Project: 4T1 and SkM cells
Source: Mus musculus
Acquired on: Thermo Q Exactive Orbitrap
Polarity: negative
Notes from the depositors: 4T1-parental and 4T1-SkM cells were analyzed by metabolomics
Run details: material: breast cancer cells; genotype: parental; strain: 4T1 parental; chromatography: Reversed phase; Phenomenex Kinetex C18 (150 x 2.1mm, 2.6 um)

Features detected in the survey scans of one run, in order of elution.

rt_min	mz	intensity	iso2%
4.45	75.027	3.6e3	-
4.46	154.086	4.6e3	-
4.46	253.987	3.9e3	-
4.46	110.969	3.8e3	-
4.47	118.941	4.6e3	-
4.47	253.866	4.3e3	-
4.47	214.949	3.3e3	-
4.48	83.000	4.3e3	-
4.48	97.028	4.2e3	-
4.48	172.027	4.0e3	-
4.48	133.024	3.3e3	-
4.49	203.904	5.9e3	-
4.49	138.018	5.3e3	-
4.50	336.796	5.5e3	-
4.50	125.928	4.7e3	-
4.50	216.013	3.9e3	-
4.50	172.141	2.9e3	-
4.51	76.011	2.9e3	-
4.52	163.039	3.4e3	-
4.53	200.944	3.7e3	-
4.54	96.044	3.2e3	-
4.55	218.852	3.1e3	-
4.56	140.071	4.4e3	-
4.56	139.075	3.1e3	-
4.56	236.861	3.0e3	-
4.57	156.943	3.9e3	-
4.57	138.018	6.0e3	-
4.57	254.865	5.2e3	-
4.57	168.102	4.7e3	-
4.57	153.055	4.2e3	-
4.57	246.960	3.7e3	-
4.57	102.063	3.2e3	-
4.57	259.853	3.1e3	-
4.58	109.003	4.6e3	-
4.58	154.974	4.0e3	-
4.58	82.953	3.8e3	-
4.59	338.795	1.0e4	-
4.59	144.044	4.9e3	-
4.59	235.100	4.4e3	-
4.59	185.092	4.3e3	-
